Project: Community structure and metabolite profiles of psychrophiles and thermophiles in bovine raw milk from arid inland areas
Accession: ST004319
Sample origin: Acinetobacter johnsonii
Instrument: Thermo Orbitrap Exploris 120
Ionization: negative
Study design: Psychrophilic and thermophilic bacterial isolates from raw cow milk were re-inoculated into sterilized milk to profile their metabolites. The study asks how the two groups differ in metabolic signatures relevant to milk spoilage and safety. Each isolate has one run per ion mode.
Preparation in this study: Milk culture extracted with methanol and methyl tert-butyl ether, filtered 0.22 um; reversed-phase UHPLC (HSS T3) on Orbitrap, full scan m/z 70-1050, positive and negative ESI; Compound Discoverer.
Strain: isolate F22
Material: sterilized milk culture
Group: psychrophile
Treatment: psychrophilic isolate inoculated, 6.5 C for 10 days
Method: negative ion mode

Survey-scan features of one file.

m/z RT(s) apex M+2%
116.929 56 7.7e5 -
116.929 60 1.1e6 -
272.884 62 7.5e5 -
172.958 62 2.7e5 -
116.929 63 1.2e6 -
195.906 64 7.5e5 -
116.929 64 1.2e6 -
192.912 64 2.5e5 -
173.046 68 1.8e6 1
191.057 69 2.5e5 -
117.929 70 1.8e5 -
116.929 71 1.4e6 -
196.904 71 2.6e5 -
194.906 71 4.5e6 -
117.929 72 1.7e5 -
116.929 74 1.4e6 -
116.929 80 1.4e6 -
116.929 83 1.4e6 -
116.929 84 1.3e6 -
116.929 93 1.3e6 -
116.929 95 1.2e6 -
116.929 97 1.2e6 -
198.033 103 5.1e5 32
116.929 104 1.2e6 -
116.929 108 1.1e6 -
116.929 119 9.6e5 -
116.929 123 9.5e5 -
158.979 124 4.6e5 -
116.929 137 8.8e5 -
116.929 144 8.2e5 -
116.929 146 8.2e5 -
116.929 152 8.1e5 -
116.929 154 8.1e5 -
116.929 157 7.9e5 -
116.929 167 7.6e5 -
116.929 171 7.2e5 -
116.929 174 7.4e5 -
174.957 187 7.1e5 -
116.929 190 6.7e5 -
116.929 196 6.7e5 -
116.929 203 7.1e5 -
116.929 207 7.3e5 -
116.929 211 7.6e5 -
116.929 215 8.0e5 -
116.929 218 8.4e5 -
116.929 222 8.6e5 -
116.929 227 9.7e5 -
116.929 230 1.0e6 -
355.225 238 3.8e5 2
116.929 240 1.2e6 -
116.929 246 1.3e6 -
116.929 248 1.4e6 -
116.929 252 1.5e6 -
242.177 253 3.7e5 -
248.002 255 3.4e5 35
116.929 259 1.4e6 -
116.929 263 1.3e6 -
116.929 267 1.5e6 -
323.022 267 1.9e5 -
287.045 268 4.2e5 -
333.051 268 4.6e5 -
134.895 268 2.9e5 -
117.929 270 1.8e5 -
251.097 271 2.6e5 8
116.929 271 1.7e6 -
138.020 273 1.9e5 -
100.934 276 1.8e5 -
116.929 277 2.1e6 -
100.934 279 2.0e5 -
100.934 280 2.2e5 -
116.929 282 2.2e6 -
329.153 283 1.9e5 -
293.177 283 4.8e6 2
393.102 283 5.7e5 6
236.106 283 3.3e5 -
221.155 283 2.1e5 -
356.172 283 1.8e5 -
116.929 284 2.5e6 -
255.073 284 1.5e6 -
117.929 284 3.0e5 -
134.895 285 5.1e5 -
308.993 288 4.8e5 -
272.884 288 4.1e5 -
116.929 290 2.4e6 -
116.929 291 2.4e6 -
100.934 291 3.1e5 -
412.968 295 6.6e5 -
368.978 295 3.5e5 -
116.929 297 2.3e6 -
116.929 300 2.3e6 -
134.895 300 5.7e5 -
117.929 300 2.8e5 -
116.929 302 2.4e6 3
117.929 303 2.9e5 -
282.208 304 2.4e5 -
285.117 305 2.5e5 5
277.145 305 1.9e5 -
116.929 306 2.5e6 -
116.929 309 2.5e6 -
239.130 309 6.2e5 -
116.929 310 2.5e6 -
305.119 310 1.9e5 -
116.929 311 2.5e6 -
117.929 312 2.9e5 -
305.083 314 1.8e5 -
116.929 315 2.5e6 3
116.929 316 2.5e6 -
117.929 316 2.9e5 -
590.300 318 1.9e5 -
116.929 318 2.5e6 -
134.895 320 1.2e6 -
365.074 320 8.8e5 5
265.149 320 2.0e7 4
297.154 320 1.6e6 4
667.289 320 9.7e5 28
216.854 320 6.5e5 -
625.241 320 5.4e5 28
294.832 320 4.2e5 8
745.266 320 3.8e5 33
338.198 320 3.1e5 -
553.286 320 1.7e5 -
316.891 321 3.3e5 11
116.929 321 2.3e6 -
221.122 321 3.9e5 -
206.156 321 2.6e5 -
117.929 323 3.0e5 -
116.929 324 2.6e6 -
193.088 324 2.3e5 -
116.929 326 2.5e6 -
240.060 329 4.2e5 8
239.060 329 3.1e6 -
223.029 329 1.2e6 -
241.057 329 3.0e5 -
134.895 329 1.1e6 -
272.972 331 3.8e5 -
411.095 332 3.0e5 7
311.169 332 5.6e6 5
325.185 332 2.2e6 4
134.895 332 1.5e6 -
713.310 332 2.5e5 35
425.198 332 2.1e5 -
223.135 334 3.5e5 -
309.175 334 5.5e6 2
711.315 334 4.1e5 -
447.085 334 3.5e5 8
134.895 334 1.4e6 -
134.895 337 1.2e6 -
397.058 337 2.4e5 -
405.090 338 2.3e5 -
395.061 338 5.3e5 -
422.081 338 3.0e5 -
116.929 339 2.3e6 -
117.929 340 2.7e5 -
579.034 340 2.2e5 -
116.929 340 2.2e6 -
353.201 341 4.0e6 4
755.341 341 2.3e5 36
528.088 342 2.2e5 -
511.097 342 4.9e5 -
325.185 343 7.2e6 4
727.325 343 3.3e5 31
425.110 344 3.3e5 7
293.180 344 8.2e6 4
695.320 344 9.3e5 26
393.105 344 2.7e5 -
773.297 344 2.6e5 31
755.286 345 1.8e5 51
169.834 345 3.4e5 -
144.924 345 5.8e5 -
397.227 346 2.3e6 3
134.895 346 1.7e6 -
117.929 346 2.9e5 -
167.837 346 2.6e5 -
309.208 346 2.0e5 -
293.213 346 3.5e5 -
421.228 346 5.7e5 -
420.251 348 2.5e6 4
374.246 348 1.1e6 3
492.182 348 6.2e5 8
410.223 348 4.0e5 29
575.110 348 3.6e5 -
101.934 348 2.4e5 -
437.241 348 4.5e5 -
117.929 348 3.4e5 -
592.100 348 2.2e5 -
116.929 348 2.6e6 -
100.934 348 1.7e6 -
441.254 348 1.3e6 3
132.868 348 1.8e5 -
455.028 349 2.2e5 -
485.283 351 5.6e6 6
201.041 351 4.0e5 -
585.209 351 2.6e5 12
887.423 351 6.2e5 33
575.054 351 2.7e5 62
449.175 351 1.8e5 29
459.203 351 1.5e6 5
515.086 352 9.2e5 50
542.105 352 2.6e5 -
529.306 352 3.1e5 -
453.200 352 1.9e5 -
117.929 353 2.5e5 -
639.123 353 2.7e5 -
573.333 354 1.8e5 -
194.083 355 2.0e5 -
439.126 355 1.9e5 -
520.068 355 1.7e5 -
339.200 355 6.0e6 5
741.340 355 2.7e5 33
575.111 355 2.5e5 -
134.895 356 2.0e6 -
116.929 356 2.2e6 -
519.067 356 3.9e5 -
371.067 356 3.0e5 21
271.229 357 3.4e5 -
332.245 357 3.5e5 -
703.136 357 2.4e5 -
116.929 358 2.1e6 -
459.204 358 4.8e5 -
337.206 359 3.5e6 -
739.346 359 2.8e5 -
500.074 359 2.4e5 -
438.110 360 1.0e6 -
639.123 360 2.7e5 -
117.929 360 2.7e5 -
553.145 360 1.8e5 -
116.929 361 2.2e6 -
767.150 361 1.9e5 -
371.067 362 2.2e5 -
586.305 363 3.4e5 -
441.102 363 2.1e5 -
134.895 363 2.1e6 -
339.167 363 4.4e5 -
293.162 363 1.8e5 -
517.127 364 1.5e6 3
269.213 364 2.7e5 -
473.284 364 3.6e6 5
875.423 364 6.7e5 35
573.209 364 2.1e5 18
935.391 364 1.7e5 44
703.136 364 2.7e5 -
831.160 364 1.8e5 -
617.157 365 3.4e5 -
381.232 365 2.4e6 4
295.229 366 1.7e6 -
512.075 366 2.0e5 62
332.282 366 2.4e5 -
545.336 366 1.9e5 -
499.330 367 6.0e5 -
562.328 367 2.4e5 -
535.307 367 2.8e5 37
117.929 367 2.5e5 -
437.109 368 3.4e6 -
497.076 368 1.4e6 -
144.924 368 6.6e5 -
321.211 368 4.9e5 -
767.150 368 3.4e5 -
465.129 368 7.6e5 -
499.073 368 7.6e5 -
571.111 368 1.8e5 42
581.140 368 4.5e6 3
495.156 368 1.8e5 -
653.070 368 1.7e5 -
439.105 369 1.6e6 -
524.095 369 5.2e5 -
681.170 369 5.0e5 -
464.128 369 2.4e6 -
575.186 369 1.9e5 -
269.213 370 5.2e5 -
425.259 370 1.6e6 -
498.076 370 5.2e5 -
116.929 371 2.3e6 -
533.122 371 1.7e6 3
872.450 371 2.9e5 48
313.079 371 9.1e6 14
466.125 371 4.1e5 -
359.085 371 2.4e5 17
297.048 371 1.1e6 -
298.047 371 2.2e5 -
831.161 371 3.9e5 -
134.895 372 3.1e6 -
745.183 372 4.8e5 -
645.152 373 6.9e6 3
717.083 373 3.2e5 -
635.124 373 2.9e5 -
525.095 373 1.8e5 -
469.285 373 9.5e5 -
160.936 373 3.3e5 -
295.141 374 3.2e6 7
249.135 374 1.5e6 7
895.173 374 3.6e5 -
614.122 374 2.8e5 -
597.134 374 4.4e6 3
513.311 375 5.5e5 -
809.195 375 4.7e5 -
709.165 375 7.1e6 4
116.929 375 2.2e6 -
781.095 375 4.4e5 -
809.090 375 3.8e5 -
483.207 375 2.5e5 -
134.895 376 3.3e6 -
699.136 376 2.9e5 36
959.186 376 3.4e5 -
557.338 377 2.3e5 -
116.929 377 2.4e6 -
293.213 377 3.8e5 -
489.278 377 2.2e5 -
447.137 377 3.0e6 -
402.133 377 2.8e5 -
661.147 377 4.8e6 4
678.137 377 4.3e5 -
873.207 377 4.1e5 -
666.062 377 2.6e5 -
733.078 377 2.4e5 -
116.929 378 2.3e6 -
773.177 378 7.0e6 4
873.103 378 6.5e5 10
449.134 378 4.6e5 -
845.107 378 4.5e5 -
763.148 378 3.1e5 41
401.132 380 9.1e5 -
937.218 380 3.4e5 -
920.451 380 4.9e5 47
830.955 380 2.3e5 59
797.090 380 2.0e5 -
725.160 380 3.3e6 7
660.379 380 6.0e5 -
742.150 380 2.9e5 -
365.237 380 2.5e5 -
715.131 380 1.8e5 -
837.189 381 6.0e6 5
937.116 381 7.2e5 12
909.120 381 4.2e5 -
827.161 381 2.6e5 32
225.062 382 1.9e5 -
626.394 382 5.1e5 9
535.134 382 4.7e5 -
889.097 382 1.8e5 -
789.172 383 2.2e6 -
806.163 383 2.3e5 -
297.244 384 3.7e5 -
134.895 384 3.9e6 -
853.185 385 1.7e6 -
870.175 385 1.9e5 -
953.110 385 1.8e5 -
581.015 385 4.2e5 62
599.147 385 6.3e5 -
223.029 385 5.1e5 -
535.010 385 1.9e5 -
327.113 386 5.4e5 -
937.219 386 3.4e5 -
917.197 386 1.6e6 -
409.264 386 2.2e5 -
626.394 387 7.1e5 -
221.155 387 6.9e5 -
663.159 387 5.2e5 -
509.101 387 2.2e5 -
645.028 388 8.1e5 58
660.379 388 3.8e5 -
649.468 388 3.4e5 -
419.052 388 3.0e5 17
695.472 388 2.9e5 -
981.210 388 8.0e5 -
373.046 388 3.5e5 16
507.104 390 6.4e5 -
727.172 390 5.0e5 -
973.132 390 3.4e5 13
565.349 390 1.8e5 -
901.202 390 6.9e6 6
789.172 390 1.4e6 -
100.135 390 3.2e5 -
709.041 390 4.8e5 66
891.173 390 2.3e5 46
965.214 391 6.2e6 6
233.155 391 4.1e6 2
269.213 391 4.4e5 -
791.183 391 4.0e5 -
107.248 391 2.9e5 -
471.349 391 2.7e5 -
955.185 391 2.5e5 35
853.184 392 1.6e6 -
247.171 392 1.5e6 -
564.346 392 4.1e5 -
773.055 392 2.5e5 59
587.127 392 2.3e5 -
917.197 393 1.7e6 -
271.229 393 4.1e5 -
855.195 393 3.8e5 -
223.029 393 5.0e5 -
447.085 393 1.7e5 -
543.136 393 1.7e5 -
373.046 394 4.6e5 16
981.209 394 1.4e6 -
233.989 394 5.1e5 -
235.986 394 3.1e5 -
919.201 394 2.7e5 -
419.051 394 3.6e5 20
663.159 394 2.6e5 -
457.212 395 2.8e6 14
393.196 395 2.7e6 10
